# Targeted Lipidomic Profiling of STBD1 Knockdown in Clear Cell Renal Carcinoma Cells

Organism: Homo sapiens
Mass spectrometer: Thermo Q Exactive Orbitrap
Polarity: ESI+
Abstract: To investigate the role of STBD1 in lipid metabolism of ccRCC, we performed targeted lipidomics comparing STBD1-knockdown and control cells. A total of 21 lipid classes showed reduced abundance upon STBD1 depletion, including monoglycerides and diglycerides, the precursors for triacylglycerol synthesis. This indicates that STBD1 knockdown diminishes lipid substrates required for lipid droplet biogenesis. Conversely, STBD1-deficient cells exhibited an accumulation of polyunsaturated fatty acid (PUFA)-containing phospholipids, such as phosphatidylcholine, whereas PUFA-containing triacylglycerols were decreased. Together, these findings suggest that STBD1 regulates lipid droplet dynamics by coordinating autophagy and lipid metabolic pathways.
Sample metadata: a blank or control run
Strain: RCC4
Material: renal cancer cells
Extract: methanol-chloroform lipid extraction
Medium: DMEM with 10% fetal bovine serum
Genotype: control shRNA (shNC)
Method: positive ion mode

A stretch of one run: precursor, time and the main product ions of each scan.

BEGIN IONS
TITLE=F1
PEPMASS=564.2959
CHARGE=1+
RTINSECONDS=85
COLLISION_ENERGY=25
78.9707 6
97.4807 14
118.4231 6
119.0859 100
133.0648 14
END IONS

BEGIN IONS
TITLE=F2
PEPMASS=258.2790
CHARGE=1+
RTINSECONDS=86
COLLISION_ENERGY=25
240.2691 2
258.2794 100
END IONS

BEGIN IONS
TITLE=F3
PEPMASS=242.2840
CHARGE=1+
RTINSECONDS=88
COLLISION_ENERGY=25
224.8505 1
242.2843 100
END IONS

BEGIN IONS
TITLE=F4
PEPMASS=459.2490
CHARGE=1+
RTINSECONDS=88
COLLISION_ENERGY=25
119.0858 100
135.0806 16
276.8528 15
370.8386 16
END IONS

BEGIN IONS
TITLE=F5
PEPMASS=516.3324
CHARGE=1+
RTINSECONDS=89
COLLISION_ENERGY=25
85.1019 9
91.0030 2
102.1283 100
119.0857 19
END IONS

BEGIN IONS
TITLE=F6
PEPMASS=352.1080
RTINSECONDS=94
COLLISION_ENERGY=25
102.1282 100
126.8820 8
159.0807 10
183.1683 9
335.2965 11
END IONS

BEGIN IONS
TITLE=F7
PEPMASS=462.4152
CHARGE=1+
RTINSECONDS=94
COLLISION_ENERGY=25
84.0952 1
229.9287 1
312.3257 2
356.3522 15
400.3776 10
462.4156 100
END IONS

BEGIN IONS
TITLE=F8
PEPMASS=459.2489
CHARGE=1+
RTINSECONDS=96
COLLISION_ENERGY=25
80.9873 31
119.0860 100
133.0862 35
END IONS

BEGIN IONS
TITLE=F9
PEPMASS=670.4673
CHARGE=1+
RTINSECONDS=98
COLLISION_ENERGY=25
100.9122 4
119.0857 15
256.2633 32
348.1503 4
357.1487 3
402.3208 18
536.3949 100
579.6274 10
579.7153 6
670.4688 61
END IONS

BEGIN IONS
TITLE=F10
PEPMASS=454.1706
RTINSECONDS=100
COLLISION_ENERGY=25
89.0604 43
102.1279 28
103.1318 23
133.0864 34
181.1699 14
215.2297 15
279.9868 17
454.1714 100
END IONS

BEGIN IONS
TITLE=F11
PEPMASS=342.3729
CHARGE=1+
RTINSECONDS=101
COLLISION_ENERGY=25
85.5897 1
97.4816 1
342.3733 100
END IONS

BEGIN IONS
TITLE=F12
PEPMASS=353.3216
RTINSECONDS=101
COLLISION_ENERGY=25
102.1284 6
103.1319 8
114.9486 6
236.7745 6
353.3217 100
END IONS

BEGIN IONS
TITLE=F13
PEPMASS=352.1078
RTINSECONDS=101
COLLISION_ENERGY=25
102.1283 100
121.1007 12
END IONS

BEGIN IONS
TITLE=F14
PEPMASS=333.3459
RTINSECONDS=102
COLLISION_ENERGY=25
118.9481 2
154.1023 2
229.0461 2
266.8908 2
298.3006 2
331.6857 2
333.3458 100
END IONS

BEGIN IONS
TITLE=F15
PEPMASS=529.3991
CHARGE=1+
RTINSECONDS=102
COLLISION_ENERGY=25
86.0971 3
125.0000 1
184.0735 100
511.3886 1
529.4001 2
END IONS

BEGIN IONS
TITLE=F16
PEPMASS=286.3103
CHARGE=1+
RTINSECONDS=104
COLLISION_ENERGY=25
268.3001 2
286.3105 100
END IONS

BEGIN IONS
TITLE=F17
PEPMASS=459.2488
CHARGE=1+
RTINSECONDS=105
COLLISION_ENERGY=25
119.0861 100
146.9816 15
233.8376 13
239.0267 12
259.8546 17
316.3447 17
338.6992 14
459.2487 47
END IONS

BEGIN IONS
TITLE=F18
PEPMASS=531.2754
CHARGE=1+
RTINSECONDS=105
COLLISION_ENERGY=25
81.0341 2
91.0549 2
104.1073 2
111.0444 2
119.0859 100
133.0650 13
184.0734 4
185.0771 2
186.0783 1
235.1483 1
243.1019 1
END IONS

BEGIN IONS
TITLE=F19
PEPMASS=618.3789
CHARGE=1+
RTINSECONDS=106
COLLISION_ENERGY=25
88.1127 100
119.0858 3
122.0394 1
125.8845 1
196.1124 1
208.0580 1
447.8874 1
447.9500 2
469.4073 1
573.1074 1
END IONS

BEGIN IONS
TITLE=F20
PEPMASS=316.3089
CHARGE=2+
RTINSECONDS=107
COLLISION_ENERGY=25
84.0815 2
87.2725 1
97.4793 2
97.4848 3
140.1436 50
141.1470 3
259.7498 3
266.8925 4
277.2019 2
295.2862 3
316.3095 38
450.4283 3
492.4753 100
493.4780 20
END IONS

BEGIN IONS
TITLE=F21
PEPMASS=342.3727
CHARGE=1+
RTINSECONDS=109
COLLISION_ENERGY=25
85.5896 1
230.2483 1
342.3732 100
END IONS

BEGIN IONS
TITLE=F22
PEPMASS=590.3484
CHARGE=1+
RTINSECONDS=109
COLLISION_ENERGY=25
91.0552 2
111.0446 3
119.0859 100
129.0551 2
133.0650 16
135.0805 2
235.1492 2
263.1281 12
307.1202 2
397.2008 3
408.1027 2
502.7916 1
531.2738 6
532.2296 1
END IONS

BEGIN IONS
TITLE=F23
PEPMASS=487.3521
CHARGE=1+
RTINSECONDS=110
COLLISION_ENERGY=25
133.1003 4
134.1046 3
257.7744 3
346.3337 100
END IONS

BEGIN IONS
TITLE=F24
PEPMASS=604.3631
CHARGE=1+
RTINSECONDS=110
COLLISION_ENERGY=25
78.0457 7
119.0858 100
133.0647 19
135.1069 8
142.1717 7
263.1267 10
430.1140 9
END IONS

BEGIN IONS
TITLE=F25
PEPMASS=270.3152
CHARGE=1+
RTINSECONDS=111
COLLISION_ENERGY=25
252.2022 1
270.3155 100
END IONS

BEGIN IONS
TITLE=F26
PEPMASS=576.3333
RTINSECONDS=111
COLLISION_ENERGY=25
111.0446 5
119.0859 100
120.0896 2
129.0560 2
132.8917 1
133.0650 12
135.0806 2
235.1500 2
237.1668 1
263.1277 10
397.2048 3
422.8702 1
497.5177 1
531.2722 4
END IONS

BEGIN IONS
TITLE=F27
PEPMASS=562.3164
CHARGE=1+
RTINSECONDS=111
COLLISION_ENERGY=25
111.0447 2
119.0859 100
133.0650 15
135.0802 3
182.8892 2
191.8712 2
263.1282 11
531.2726 3
END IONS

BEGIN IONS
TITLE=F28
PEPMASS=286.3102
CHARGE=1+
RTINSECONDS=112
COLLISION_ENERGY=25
268.2997 2
286.3105 100
END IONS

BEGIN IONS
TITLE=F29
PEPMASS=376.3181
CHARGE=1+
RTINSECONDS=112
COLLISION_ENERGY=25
75.5585 1
81.4487 1
97.4818 3
129.0291 1
144.2034 1
376.3186 100
END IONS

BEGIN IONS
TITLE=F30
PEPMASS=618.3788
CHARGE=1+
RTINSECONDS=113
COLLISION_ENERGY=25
88.1127 100
104.1076 2
119.0858 4
618.3708 2
END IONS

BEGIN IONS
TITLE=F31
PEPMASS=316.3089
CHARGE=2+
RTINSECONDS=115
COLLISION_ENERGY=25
77.3176 2
87.8729 3
97.4831 5
105.8981 2
106.8771 2
121.2099 2
140.1435 45
295.2863 4
316.3107 29
398.9819 3
450.4288 4
492.4753 100
493.4795 20
562.3831 3
END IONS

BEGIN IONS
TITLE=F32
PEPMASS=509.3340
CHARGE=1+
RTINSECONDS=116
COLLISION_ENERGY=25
85.1017 2
89.0606 3
120.9663 9
134.9019 2
164.0078 4
195.0033 4
207.1137 3
332.3955 3
346.3332 11
368.2858 6
448.2805 22
466.2927 100
466.3600 3
509.3373 15
END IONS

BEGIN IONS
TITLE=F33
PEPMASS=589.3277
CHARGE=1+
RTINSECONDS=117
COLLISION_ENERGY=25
90.4603 27
97.4849 69
98.2277 26
128.0475 29
470.2615 83
531.3156 100
END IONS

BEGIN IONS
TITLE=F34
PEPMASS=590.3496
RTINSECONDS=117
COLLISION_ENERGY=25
119.0859 100
133.0650 14
263.1282 15
411.1750 4
531.2734 7
532.3188 5
END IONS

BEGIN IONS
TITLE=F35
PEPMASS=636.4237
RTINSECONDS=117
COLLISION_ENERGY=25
86.0970 3
104.1074 4
124.9996 1
135.1447 1
184.0734 100
337.0242 2
393.0875 3
492.3064 3
525.1815 9
533.2399 3
581.1597 1
581.2443 19
636.4222 6
END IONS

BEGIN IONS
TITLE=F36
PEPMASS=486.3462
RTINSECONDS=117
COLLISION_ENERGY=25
95.5297 7
97.4779 8
97.4838 19
102.7224 6
121.4408 6
126.2092 7
183.7141 7
209.3963 7
314.3296 8
335.0375 8
345.3272 100
END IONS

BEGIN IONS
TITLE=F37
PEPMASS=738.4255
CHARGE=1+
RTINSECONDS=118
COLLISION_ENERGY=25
85.1018 1
102.1283 100
END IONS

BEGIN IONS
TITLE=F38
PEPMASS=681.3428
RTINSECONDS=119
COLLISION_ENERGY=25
121.9580 75
136.1089 70
191.9796 73
276.8173 70
489.1170 87
575.1472 100
586.7195 90
END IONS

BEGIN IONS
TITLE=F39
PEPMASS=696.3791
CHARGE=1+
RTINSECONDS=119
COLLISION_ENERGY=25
220.0245 66
266.9386 66
424.7304 64
465.6850 76
581.2405 100
591.0951 85
645.0609 79
END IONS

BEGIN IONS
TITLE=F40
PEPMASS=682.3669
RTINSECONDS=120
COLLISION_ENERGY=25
144.0883 10
207.8052 12
408.0842 11
525.1780 24
581.2441 100
637.3062 64
END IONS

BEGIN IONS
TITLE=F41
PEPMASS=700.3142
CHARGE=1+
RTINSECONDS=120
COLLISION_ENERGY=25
90.1186 4
228.0400 5
316.0226 4
659.2857 100
END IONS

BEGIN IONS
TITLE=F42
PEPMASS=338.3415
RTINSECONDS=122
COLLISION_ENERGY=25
83.0862 21
88.1127 94
95.0861 20
96.1179 13
97.1019 25
114.0916 23
142.1241 14
303.3055 29
321.3154 25
338.3409 100
END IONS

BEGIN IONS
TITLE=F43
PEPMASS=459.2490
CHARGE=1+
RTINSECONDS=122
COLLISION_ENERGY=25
117.0355 51
119.0854 100
141.0776 53
193.9993 41
END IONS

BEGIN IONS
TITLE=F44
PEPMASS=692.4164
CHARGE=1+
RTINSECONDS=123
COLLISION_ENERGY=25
119.0859 100
133.0649 16
155.9488 6
184.0734 10
186.1198 6
246.2530 5
259.1685 7
295.1177 6
545.2560 7
675.3871 9
END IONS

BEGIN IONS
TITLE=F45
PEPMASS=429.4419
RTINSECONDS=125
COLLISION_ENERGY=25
200.2009 95
228.2318 66
256.2632 100
429.4387 30
END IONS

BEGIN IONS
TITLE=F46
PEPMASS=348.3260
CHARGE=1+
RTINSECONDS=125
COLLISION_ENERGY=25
111.9033 4
134.8297 4
226.8687 4
298.3634 3
348.3265 100
END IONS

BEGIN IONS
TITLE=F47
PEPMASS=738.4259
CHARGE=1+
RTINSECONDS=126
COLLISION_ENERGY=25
85.1018 3
102.1283 100
178.9306 2
214.9270 2
372.7319 2
675.4620 2
END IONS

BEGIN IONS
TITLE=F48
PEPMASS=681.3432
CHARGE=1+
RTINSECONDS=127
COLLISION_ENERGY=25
137.1260 100
234.0155 81
400.6941 90
525.3001 94
555.7590 95
END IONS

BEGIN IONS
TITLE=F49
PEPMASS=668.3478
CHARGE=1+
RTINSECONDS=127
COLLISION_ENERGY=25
97.9781 6
231.1309 7
519.2712 8
525.1802 34
581.2433 100
637.3065 90
END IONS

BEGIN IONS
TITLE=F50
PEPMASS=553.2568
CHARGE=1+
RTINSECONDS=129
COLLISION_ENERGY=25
163.8754 3
224.0967 3
284.8326 3
419.1815 6
519.9725 4
553.2563 100
END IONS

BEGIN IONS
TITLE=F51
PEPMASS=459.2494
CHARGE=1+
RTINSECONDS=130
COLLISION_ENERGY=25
118.1240 41
119.0857 100
164.1790 44
337.6621 45
422.2175 50
456.3194 47
END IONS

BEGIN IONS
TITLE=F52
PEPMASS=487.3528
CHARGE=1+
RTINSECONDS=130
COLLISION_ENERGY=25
96.0418 15
158.1456 16
346.3322 100
350.8930 21
END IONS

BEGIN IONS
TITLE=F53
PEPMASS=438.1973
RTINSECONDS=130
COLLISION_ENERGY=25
89.0603 5
239.1488 5
266.2583 7
266.2843 100
284.2943 45
364.2600 8
420.2871 23
438.1972 89
END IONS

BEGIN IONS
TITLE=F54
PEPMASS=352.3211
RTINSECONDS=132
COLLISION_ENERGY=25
95.0862 16
102.1281 100
335.2945 26
352.3250 70
END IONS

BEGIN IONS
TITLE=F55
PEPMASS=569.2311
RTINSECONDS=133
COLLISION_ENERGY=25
93.0993 28
109.1375 32
428.7588 36
569.2299 100
END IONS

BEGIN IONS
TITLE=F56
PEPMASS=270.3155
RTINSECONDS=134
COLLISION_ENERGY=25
75.8803 22
75.9518 18
81.0702 19
82.9325 19
85.1018 26
88.0763 26
242.2477 66
252.2021 40
270.3151 100
END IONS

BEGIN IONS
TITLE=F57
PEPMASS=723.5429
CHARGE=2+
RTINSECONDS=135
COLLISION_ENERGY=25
87.0448 21
97.4814 76
99.0807 22
108.0865 34
115.0759 27
117.0911 100
137.1071 19
157.1225 20
175.1329 69
233.1754 31
349.4096 17
354.9902 19
534.7651 19
652.0852 19
END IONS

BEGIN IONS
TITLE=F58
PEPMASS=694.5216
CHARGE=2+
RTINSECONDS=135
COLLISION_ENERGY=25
97.4805 53
97.4858 26
108.0863 32
115.0762 36
117.0915 100
121.1256 23
133.0793 21
175.1333 70
184.0738 33
233.1745 42
234.7555 24
END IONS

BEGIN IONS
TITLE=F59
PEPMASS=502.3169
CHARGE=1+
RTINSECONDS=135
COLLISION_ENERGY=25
88.1127 100
120.0701 11
218.9386 11
395.8516 11
456.5317 10
459.2259 9
END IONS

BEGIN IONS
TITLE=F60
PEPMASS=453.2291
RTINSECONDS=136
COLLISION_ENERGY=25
83.0530 2
102.1283 100
163.2101 2
248.0142 2
316.8700 4
END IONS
